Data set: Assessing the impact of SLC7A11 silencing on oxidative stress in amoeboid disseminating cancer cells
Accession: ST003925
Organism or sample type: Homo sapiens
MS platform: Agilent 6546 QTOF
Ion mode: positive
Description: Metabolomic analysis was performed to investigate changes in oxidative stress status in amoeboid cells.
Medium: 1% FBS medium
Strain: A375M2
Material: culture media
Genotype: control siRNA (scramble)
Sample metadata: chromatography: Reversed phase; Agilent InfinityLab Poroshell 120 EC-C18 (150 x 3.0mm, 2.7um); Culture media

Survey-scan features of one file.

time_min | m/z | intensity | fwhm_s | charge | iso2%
8.48 | 921.226 | 7.3e3 | 5 | - | -
8.48 | 134.052 | 6.8e3 | 7 | - | -
8.48 | 267.096 | 6.3e3 | 6 | - | -
8.48 | 641.080 | 6.1e3 | 7 | - | -
8.48 | 200.552 | 6.0e3 | 5 | - | -
8.48 | 142.085 | 5.9e3 | 7 | - | -
8.48 | 875.977 | 5.3e3 | 9 | - | -
8.50 | 486.106 | 1.4e4 | 8 | 1 | -
8.50 | 255.132 | 9.9e3 | 7 | - | -
8.50 | 108.054 | 9.5e3 | 7 | - | -
8.50 | 102.054 | 9.2e3 | 7 | - | -
8.50 | 132.042 | 8.7e3 | 7 | - | -
8.50 | 628.022 | 7.8e3 | 5 | 3 | -
8.50 | 313.102 | 7.5e3 | 6 | - | -
8.50 | 794.070 | 7.4e3 | 6 | 1 | -
8.50 | 335.083 | 6.5e3 | 6 | - | -
8.50 | 700.012 | 6.3e3 | 7 | 1 | -
8.50 | 121.990 | 6.0e3 | 9 | - | -
8.51 | 277.114 | 2.0e4 | 6 | - | -
8.51 | 306.188 | 1.1e4 | 6 | - | -
8.51 | 178.070 | 8.9e3 | 7 | - | -
8.51 | 323.132 | 7.9e3 | 8 | - | -
8.51 | 361.968 | 7.3e3 | 7 | - | -
8.51 | 349.137 | 6.9e3 | 8 | - | -
8.51 | 684.050 | 5.4e3 | 8 | - | -
8.53 | 275.107 | 1.5e4 | 7 | - | -
8.53 | 333.153 | 1.3e4 | 5 | - | -
8.53 | 293.109 | 7.1e3 | 9 | - | -
8.53 | 156.064 | 5.5e3 | 38 | - | -
8.53 | 304.173 | 5.4e3 | 5 | - | -
8.55 | 209.090 | 2.0e4 | 38 | - | -
8.55 | 293.042 | 1.1e4 | 36 | - | -
8.55 | 367.147 | 6.1e3 | 7 | - | -
8.56 | 255.095 | 1.9e4 | 35 | - | -
8.58 | 246.933 | 1.1e4 | 40 | - | -
8.58 | 126.935 | 1.0e4 | 12 | - | -
8.58 | 218.888 | 9.3e3 | 16 | - | -
8.60 | 249.155 | 2.2e4 | 9 | 1 | -
8.61 | 261.142 | 2.7e4 | 5 | 1 | 24
8.61 | 132.101 | 1.6e4 | 5 | - | -
8.61 | 298.868 | 1.3e4 | 38 | - | -
8.61 | 283.124 | 7.7e3 | 5 | - | -
8.61 | 244.116 | 7.3e3 | 5 | - | -
8.61 | 198.111 | 6.0e3 | 5 | - | -
8.61 | 279.685 | 5.9e3 | 4 | - | -
8.61 | 100.963 | 5.4e3 | 13 | - | -
8.63 | 124.075 | 1.8e4 | 4 | - | -
8.63 | 258.880 | 8.6e3 | 15 | - | -
8.63 | 170.080 | 6.3e3 | 4 | - | -
8.63 | 765.396 | 5.6e3 | 7 | 3 | -
8.65 | 156.079 | 2.1e4 | 5 | 1 | -
8.65 | 585.369 | 9.8e3 | 4 | 1 | -
8.65 | 410.165 | 8.7e3 | 7 | 1 | -
8.65 | 106.064 | 8.2e3 | 4 | - | -
8.65 | 456.824 | 7.8e3 | 16 | - | -
8.65 | 158.968 | 6.5e3 | 43 | - | -
8.65 | 410.173 | 6.1e3 | 8 | - | -
8.66 | 304.885 | 6.8e3 | 13 | - | -
8.70 | 226.106 | 9.3e3 | 6 | - | -
8.70 | 610.804 | 6.2e3 | 16 | - | -
8.71 | 252.863 | 1.0e4 | 11 | - | -
8.71 | 455.941 | 8.3e3 | 4 | - | -
8.71 | 264.897 | 6.2e3 | 14 | - | -
8.71 | 607.880 | 6.1e3 | 5 | - | -
8.71 | 409.941 | 5.9e3 | 6 | - | -
8.71 | 632.785 | 5.3e3 | 16 | - | -
8.73 | 109.013 | 2.6e4 | 7 | 1 | 21
8.73 | 242.915 | 2.1e4 | 7 | - | -
8.73 | 276.019 | 2.0e4 | 5 | - | -
8.73 | 377.994 | 1.9e4 | 6 | 1 | 22
8.73 | 383.127 | 1.5e4 | 8 | - | -
8.73 | 164.088 | 1.5e4 | 10 | - | -
8.73 | 337.135 | 1.3e4 | 4 | - | -
8.73 | 150.039 | 1.3e4 | 9 | - | -
8.73 | 613.014 | 1.2e4 | 4 | - | -
8.73 | 591.913 | 1.2e4 | 6 | - | -
8.73 | 100.027 | 1.1e4 | 10 | - | -
8.73 | 122.044 | 1.1e4 | 9 | - | -
8.73 | 258.004 | 1.1e4 | 7 | - | -
8.73 | 461.957 | 1.0e4 | 5 | 1 | -
8.73 | 310.019 | 1.0e4 | 4 | - | -
8.73 | 551.044 | 1.0e4 | 4 | - | -
8.73 | 124.060 | 9.6e3 | 7 | - | -
8.73 | 246.025 | 8.8e3 | 11 | - | -
8.73 | 597.035 | 7.8e3 | 5 | - | -
8.73 | 613.897 | 7.4e3 | 5 | - | -
8.73 | 284.510 | 7.3e3 | 5 | - | -
8.73 | 399.988 | 6.9e3 | 4 | - | -
8.73 | 136.006 | 6.6e3 | 8 | - | -
8.73 | 138.021 | 6.3e3 | 12 | - | -
8.73 | 277.018 | 5.5e3 | 6 | - | -
8.75 | 135.969 | 2.9e4 | 10 | - | -
8.75 | 140.069 | 2.4e4 | 8 | - | -
8.75 | 196.036 | 2.4e4 | 7 | 1 | 10
8.75 | 164.001 | 2.1e4 | 7 | - | -
8.75 | 529.062 | 2.1e4 | 7 | 1 | -
8.75 | 152.055 | 1.7e4 | 8 | 1 | -
8.75 | 547.952 | 1.7e4 | 8 | - | -
8.75 | 569.931 | 1.6e4 | 5 | 1 | -
8.75 | 742.971 | 1.6e4 | 6 | - | -
8.75 | 169.065 | 1.5e4 | 7 | 2 | -
8.75 | 166.016 | 1.4e4 | 9 | - | -
8.75 | 396.894 | 1.3e4 | 13 | - | -
8.75 | 198.059 | 1.2e4 | 7 | - | -
8.75 | 120.011 | 1.2e4 | 8 | - | -
8.75 | 338.001 | 9.9e3 | 8 | 1 | -
8.75 | 442.144 | 9.9e3 | 5 | - | -
8.75 | 585.898 | 9.4e3 | 8 | - | -
8.75 | 122.027 | 7.9e3 | 9 | - | -
8.75 | 200.019 | 6.6e3 | 8 | - | -
8.75 | 387.961 | 6.5e3 | 7 | - | -
8.75 | 378.007 | 6.4e3 | 5 | - | -
8.75 | 515.073 | 6.1e3 | 6 | - | -
8.75 | 430.149 | 5.4e3 | 7 | - | -
8.75 | 620.040 | 5.4e3 | 4 | - | -
8.75 | 389.076 | 5.2e3 | 5 | - | -
8.76 | 181.074 | 3.4e4 | 9 | - | -
8.76 | 410.167 | 2.9e4 | 6 | 1 | -
8.76 | 771.096 | 1.5e4 | 7 | 1 | -
8.76 | 598.058 | 1.3e4 | 5 | - | -
8.76 | 212.075 | 1.1e4 | 7 | 1 | -
8.76 | 152.037 | 1.0e4 | 8 | - | -
8.76 | 755.118 | 7.8e3 | 6 | 1 | -
8.78 | 384.137 | 3.4e4 | 7 | 1 | 20
8.78 | 576.077 | 3.3e4 | 7 | 1 | -
8.78 | 541.210 | 3.1e4 | 6 | 1 | 20
8.78 | 122.070 | 2.0e4 | 6 | - | -
8.78 | 127.065 | 1.5e4 | 10 | - | -
8.78 | 614.024 | 9.5e3 | 9 | 1 | -
8.78 | 416.088 | 7.7e3 | 7 | - | -
8.78 | 431.106 | 7.5e3 | 5 | - | -
8.78 | 375.983 | 6.6e3 | 9 | - | -
8.78 | 253.110 | 6.2e3 | 5 | - | -
8.78 | 321.579 | 6.1e3 | 7 | - | -
8.78 | 560.098 | 5.6e3 | 6 | - | -
8.78 | 447.002 | 5.6e3 | 10 | - | -
8.78 | 297.140 | 5.1e3 | 5 | - | -
8.80 | 557.187 | 2.4e4 | 7 | 1 | -
8.80 | 374.913 | 1.5e4 | 10 | - | -
8.80 | 562.089 | 1.3e4 | 6 | 1 | -
8.80 | 607.116 | 1.1e4 | 6 | 1 | 55
8.80 | 456.952 | 1.0e4 | 10 | 1 | -
8.80 | 114.045 | 8.5e3 | 8 | - | -
8.80 | 114.033 | 7.8e3 | 10 | - | -
8.80 | 425.021 | 7.7e3 | 7 | - | -
8.80 | 821.036 | 7.6e3 | 8 | 1 | -
8.80 | 156.011 | 6.5e3 | 8 | - | -
8.80 | 353.098 | 6.0e3 | 9 | - | -
8.81 | 623.093 | 2.0e4 | 6 | 1 | -
8.81 | 594.968 | 2.0e4 | 8 | 1 | -
8.81 | 651.219 | 1.9e4 | 6 | 1 | -
8.81 | 431.164 | 1.7e4 | 6 | 1 | -
8.81 | 1031.270 | 1.5e4 | 6 | - | -
8.81 | 635.241 | 1.4e4 | 6 | 1 | -
8.81 | 147.070 | 1.4e4 | 7 | - | -
8.81 | 243.051 | 1.4e4 | 8 | 1 | -
8.81 | 160.084 | 1.3e4 | 7 | - | -
8.81 | 588.226 | 1.1e4 | 6 | 1 | 32
8.81 | 827.186 | 8.4e3 | 5 | - | -
8.81 | 849.156 | 7.9e3 | 5 | 1 | -
8.81 | 557.020 | 7.3e3 | 7 | - | -
8.81 | 799.055 | 7.3e3 | 6 | 1 | -
8.81 | 577.078 | 6.2e3 | 7 | 1 | -
8.83 | 103.053 | 3.4e4 | 8 | - | -
8.83 | 261.143 | 2.9e4 | 9 | - | -
8.83 | 140.048 | 2.1e4 | 7 | - | -
8.83 | 447.130 | 1.7e4 | 7 | 1 | -
8.83 | 105.044 | 1.4e4 | 8 | - | -
8.83 | 604.203 | 1.2e4 | 6 | 1 | -
8.83 | 102.045 | 1.2e4 | 6 | - | -
8.83 | 145.091 | 1.0e4 | 8 | - | -
8.83 | 104.049 | 1.0e4 | 6 | - | -
8.83 | 122.035 | 9.4e3 | 6 | - | -
8.83 | 295.126 | 8.5e3 | 8 | 1 | -
8.83 | 283.124 | 8.4e3 | 5 | - | -
8.83 | 106.064 | 8.3e3 | 7 | - | -
8.83 | 385.314 | 7.7e3 | 5 | - | -
8.83 | 645.074 | 7.0e3 | 5 | - | -
8.83 | 381.058 | 6.9e3 | 7 | - | -
8.83 | 101.038 | 6.1e3 | 7 | - | -
8.83 | 616.947 | 6.0e3 | 9 | - | -
8.83 | 129.056 | 5.9e3 | 8 | - | -
8.83 | 475.052 | 5.2e3 | 4 | - | -
8.85 | 419.005 | 3.4e4 | 8 | 1 | -
8.85 | 105.069 | 2.0e4 | 7 | 1 | -
8.85 | 403.028 | 7.3e3 | 8 | - | -
8.85 | 157.075 | 6.4e3 | 8 | - | -
8.85 | 244.116 | 6.1e3 | 9 | - | -
8.85 | 155.059 | 5.6e3 | 7 | - | -
8.86 | 958.395 | 1.3e4 | 6 | 2 | -
8.86 | 440.984 | 9.5e3 | 9 | - | -
8.86 | 969.384 | 9.3e3 | 5 | 1 | -
8.86 | 198.961 | 5.5e3 | 45 | - | -
8.86 | 969.886 | 5.2e3 | 5 | 2 | -
8.88 | 360.164 | 2.6e4 | 7 | 1 | -
8.88 | 428.151 | 1.3e4 | 8 | 1 | -
8.88 | 443.320 | 1.3e4 | 5 | - | -
8.88 | 419.226 | 9.5e3 | 5 | - | -
8.90 | 438.152 | 1.8e4 | 8 | 1 | -
8.90 | 319.134 | 1.0e4 | 5 | - | -
8.90 | 422.174 | 6.4e3 | 7 | - | -
8.93 | 316.209 | 2.6e4 | 5 | 1 | -
8.93 | 209.127 | 1.4e4 | 5 | - | -
8.93 | 352.145 | 1.1e4 | 9 | 1 | -
8.93 | 198.111 | 5.4e3 | 12 | - | -
8.95 | 141.065 | 2.7e4 | 8 | - | -
8.95 | 311.106 | 1.8e4 | 8 | 1 | 21
8.95 | 101.070 | 1.5e4 | 8 | - | -
8.95 | 155.080 | 1.4e4 | 8 | - | -
8.95 | 267.063 | 8.6e3 | 8 | - | -
8.95 | 463.049 | 8.3e3 | 7 | 1 | -
8.95 | 374.916 | 7.6e3 | 6 | - | -
8.95 | 255.132 | 6.0e3 | 5 | - | -
8.95 | 201.122 | 5.7e3 | 8 | - | -
8.95 | 411.036 | 5.7e3 | 8 | - | -
8.95 | 110.008 | 5.3e3 | 16 | - | -
8.95 | 277.114 | 5.2e3 | 5 | - | -
8.96 | 551.202 | 3.6e4 | 5 | 1 | 6
8.96 | 124.075 | 3.5e4 | 8 | - | -
8.96 | 479.022 | 3.0e4 | 8 | 1 | -
8.96 | 793.323 | 2.6e4 | 5 | 1 | -
8.96 | 699.166 | 2.1e4 | 6 | 1 | -
8.96 | 507.228 | 2.0e4 | 6 | 1 | 21
8.96 | 441.064 | 2.0e4 | 7 | 1 | -
8.96 | 633.004 | 1.9e4 | 7 | 1 | -
8.96 | 529.214 | 1.8e4 | 6 | 1 | 26
8.96 | 179.116 | 1.6e4 | 6 | - | -
8.96 | 169.096 | 1.4e4 | 7 | - | -
8.96 | 654.984 | 1.3e4 | 8 | 1 | -
8.96 | 494.988 | 1.3e4 | 9 | - | -
8.96 | 545.185 | 1.3e4 | 6 | 1 | -
8.96 | 501.005 | 1.2e4 | 8 | - | -
8.96 | 110.059 | 1.2e4 | 8 | - | -
8.96 | 197.362 | 1.2e4 | 6 | 3 | -
8.96 | 809.292 | 1.1e4 | 6 | 1 | -
8.96 | 765.329 | 1.0e4 | 5 | - | -
8.96 | 787.309 | 1.0e4 | 6 | - | -
8.96 | 743.127 | 8.6e3 | 6 | - | -
8.96 | 815.308 | 8.2e3 | 4 | 1 | -
8.96 | 485.038 | 8.1e3 | 8 | - | -
8.96 | 676.965 | 7.9e3 | 9 | 1 | -
8.96 | 349.066 | 7.9e3 | 8 | - | -
8.96 | 162.049 | 7.7e3 | 7 | - | -
8.96 | 152.069 | 7.6e3 | 9 | - | -
8.96 | 197.397 | 7.6e3 | 6 | - | -
8.96 | 197.378 | 7.5e3 | 6 | - | -
8.96 | 737.112 | 6.4e3 | 7 | - | -
8.96 | 698.948 | 6.1e3 | 8 | - | -
8.96 | 765.111 | 5.7e3 | 6 | - | -
8.96 | 127.122 | 5.2e3 | 7 | - | -
8.98 | 144.101 | 3.2e4 | 8 | 1 | -
8.98 | 721.145 | 1.8e4 | 6 | 1 | -
8.98 | 113.070 | 1.2e4 | 7 | - | -
8.98 | 327.084 | 1.0e4 | 8 | - | -
8.98 | 443.054 | 1.0e4 | 8 | - | -
8.98 | 303.069 | 9.6e3 | 6 | - | -
8.98 | 128.070 | 9.2e3 | 8 | - | -
8.98 | 115.086 | 8.6e3 | 8 | - | -
8.98 | 225.122 | 8.1e3 | 8 | - | -
8.98 | 670.950 | 7.4e3 | 9 | - | -
8.98 | 913.074 | 7.0e3 | 7 | - | -
8.98 | 108.080 | 7.0e3 | 9 | - | -
8.98 | 142.085 | 6.2e3 | 8 | - | -
8.98 | 507.020 | 6.0e3 | 8 | - | -
8.98 | 771.332 | 5.2e3 | 5 | 1 | -
9.00 | 100.075 | 6.8e3 | 9 | - | -
9.00 | 409.201 | 5.9e3 | 8 | - | -
9.00 | 155.125 | 5.6e3 | 8 | - | -
9.01 | 171.111 | 1.4e4 | 5 | - | -
9.01 | 214.926 | 1.3e4 | 34 | - | -
9.01 | 193.093 | 1.0e4 | 4 | - | -
9.01 | 119.015 | 8.0e3 | 6 | - | -
9.01 | 372.868 | 5.8e3 | 13 | - | -
9.01 | 158.095 | 5.7e3 | 5 | - | -
9.03 | 102.925 | 2.7e4 | 15 | - | -
9.03 | 196.915 | 1.1e4 | 16 | - | -
9.03 | 566.841 | 8.2e3 | 16 | - | -
9.03 | 239.965 | 7.7e3 | 15 | - | -
9.03 | 123.078 | 7.0e3 | 6 | - | -
9.03 | 308.192 | 7.0e3 | 6 | - | -
9.03 | 302.890 | 6.0e3 | 8 | - | -
9.03 | 102.942 | 5.8e3 | 13 | - | -
9.05 | 236.898 | 3.0e4 | 11 | - | -
9.05 | 298.868 | 1.1e4 | 14 | - | -
9.05 | 218.938 | 1.0e4 | 14 | - | -
9.05 | 117.930 | 1.0e4 | 8 | - | -
9.05 | 298.164 | 8.7e3 | 4 | - | -
9.05 | 374.903 | 8.6e3 | 14 | - | -
9.05 | 126.935 | 8.0e3 | 9 | - | -
9.05 | 450.807 | 5.9e3 | 16 | - | -
9.05 | 258.880 | 5.8e3 | 15 | - | -
9.06 | 120.080 | 3.1e4 | 33 | 1 | 6
9.06 | 212.087 | 2.7e4 | 6 | - | -
9.06 | 434.842 | 1.2e4 | 19 | - | -
9.06 | 223.140 | 1.0e4 | 7 | - | -
9.06 | 588.821 | 7.7e3 | 36 | - | -
9.06 | 246.933 | 7.5e3 | 16 | - | -
9.06 | 456.824 | 7.2e3 | 20 | - | -
9.06 | 365.154 | 5.7e3 | 6 | - | -
9.06 | 604.787 | 5.5e3 | 17 | - | -
9.08 | 164.984 | 1.3e4 | 6 | - | -
9.11 | 401.937 | 2.0e4 | 8 | - | -
9.11 | 544.993 | 1.4e4 | 7 | - | -
9.11 | 577.898 | 1.0e4 | 8 | - | -
9.11 | 599.880 | 8.1e3 | 8 | - | -
9.11 | 112.977 | 7.9e3 | 8 | - | -
9.11 | 205.095 | 7.7e3 | 10 | - | -
9.11 | 310.106 | 6.7e3 | 7 | - | -
9.11 | 599.387 | 5.7e3 | 8 | 1 | -
9.13 | 395.920 | 3.3e4 | 8 | 1 | -
9.13 | 518.106 | 2.5e4 | 5 | 1 | -
9.13 | 341.996 | 2.4e4 | 7 | 1 | 25
9.13 | 538.977 | 2.1e4 | 7 | 1 | -
9.13 | 120.989 | 2.1e4 | 8 | 1 | -
9.13 | 128.001 | 1.8e4 | 8 | - | -
9.13 | 363.978 | 1.8e4 | 6 | 1 | -
9.13 | 512.089 | 1.7e4 | 6 | 1 | -
9.13 | 501.030 | 1.5e4 | 7 | - | -
9.13 | 496.112 | 1.4e4 | 5 | 1 | 17
9.13 | 329.061 | 1.4e4 | 5 | - | -
9.13 | 343.986 | 1.3e4 | 7 | - | -
9.13 | 339.084 | 1.2e4 | 8 | 1 | -
9.13 | 407.954 | 1.2e4 | 7 | - | -
9.13 | 566.975 | 1.2e4 | 6 | - | -
9.13 | 365.967 | 1.0e4 | 7 | - | -
9.13 | 331.084 | 1.0e4 | 7 | - | -
9.13 | 682.035 | 1.0e4 | 6 | - | -
9.13 | 677.127 | 9.6e3 | 6 | - | -
9.13 | 683.146 | 9.4e3 | 5 | - | -
9.13 | 418.877 | 9.4e3 | 10 | - | -
9.13 | 714.939 | 8.7e3 | 6 | - | -
9.13 | 112.006 | 8.1e3 | 8 | - | -
9.13 | 704.013 | 7.8e3 | 6 | 1 | -
9.13 | 736.919 | 7.7e3 | 7 | - | -
9.13 | 560.959 | 7.4e3 | 6 | - | -
9.13 | 661.150 | 7.0e3 | 5 | - | -
9.13 | 244.152 | 6.9e3 | 8 | - | -
9.13 | 677.184 | 6.1e3 | 18 | - | -
9.13 | 287.083 | 6.1e3 | 6 | - | -
9.13 | 253.539 | 5.6e3 | 5 | - | -
9.13 | 212.038 | 5.5e3 | 10 | - | -
9.13 | 572.992 | 5.4e3 | 7 | - | -
9.13 | 671.111 | 5.4e3 | 5 | - | -
9.13 | 719.979 | 5.2e3 | 7 | - | -
9.15 | 281.079 | 3.2e4 | 7 | 1 | -
9.15 | 331.073 | 3.1e4 | 6 | 1 | 20
9.15 | 468.125 | 2.6e4 | 5 | 1 | -
9.15 | 406.169 | 2.3e4 | 6 | - | -
9.15 | 100.010 | 2.3e4 | 8 | - | -
9.15 | 506.072 | 2.0e4 | 6 | - | -
9.15 | 385.971 | 2.0e4 | 7 | - | -
9.15 | 523.007 | 1.8e4 | 6 | 1 | 21
9.15 | 242.915 | 1.7e4 | 9 | - | -
9.15 | 490.096 | 1.7e4 | 6 | 1 | 14
9.15 | 127.064 | 1.6e4 | 8 | - | -
9.15 | 100.027 | 1.5e4 | 7 | - | -
9.15 | 182.020 | 1.3e4 | 8 | - | -
9.15 | 134.096 | 1.2e4 | 7 | - | -
9.15 | 265.102 | 1.2e4 | 6 | 1 | -
9.15 | 253.061 | 1.2e4 | 6 | - | -
9.15 | 363.991 | 1.1e4 | 8 | - | -
9.15 | 204.001 | 1.1e4 | 7 | - | -
9.15 | 555.914 | 1.0e4 | 8 | - | -
9.15 | 295.126 | 9.4e3 | 10 | - | -
9.15 | 452.147 | 8.1e3 | 5 | 1 | -
9.15 | 571.883 | 7.4e3 | 9 | - | -
9.15 | 440.859 | 7.3e3 | 11 | - | -
9.15 | 142.014 | 6.7e3 | 7 | - | -
9.15 | 533.936 | 6.2e3 | 8 | - | -
9.15 | 609.830 | 5.2e3 | 8 | - | -
9.15 | 621.861 | 5.2e3 | 7 | - | -
9.16 | 124.060 | 8.7e3 | 9 | - | -
9.16 | 367.084 | 5.3e3 | 9 | - | -
9.18 | 472.155 | 1.6e4 | 6 | 1 | -
9.18 | 686.070 | 8.0e3 | 5 | - | -
9.20 | 488.130 | 3.5e4 | 5 | 1 | -
9.20 | 664.092 | 1.2e4 | 6 | - | -
9.20 | 305.111 | 1.1e4 | 11 | - | -
9.21 | 363.160 | 1.3e4 | 9 | 1 | -
9.21 | 323.121 | 1.2e4 | 12 | - | -
9.21 | 259.106 | 7.3e3 | 14 | - | -
9.21 | 124.075 | 6.3e3 | 6 | - | -
9.23 | 390.156 | 1.4e4 | 5 | - | -
9.23 | 143.080 | 8.6e3 | 9 | - | -
9.23 | 218.938 | 8.2e3 | 50 | - | -
9.23 | 174.021 | 7.3e3 | 11 | - | -
9.23 | 208.095 | 6.3e3 | 8 | - | -
9.25 | 193.093 | 2.9e4 | 4 | - | -
9.25 | 102.090 | 1.1e4 | 6 | - | -
9.25 | 505.059 | 1.1e4 | 9 | 1 | -
9.25 | 133.051 | 8.6e3 | 8 | - | -
9.25 | 391.078 | 8.5e3 | 7 | - | -
9.25 | 718.976 | 7.5e3 | 11 | - | -
9.25 | 527.048 | 7.3e3 | 9 | - | -
9.25 | 413.060 | 5.7e3 | 7 | - | -
9.25 | 549.031 | 5.4e3 | 8 | - | -
9.26 | 147.043 | 3.6e4 | 8 | 1 | -
9.26 | 351.090 | 3.4e4 | 10 | 1 | -
9.26 | 120.043 | 3.2e4 | 8 | 1 | -
9.26 | 279.131 | 2.1e4 | 8 | 1 | -
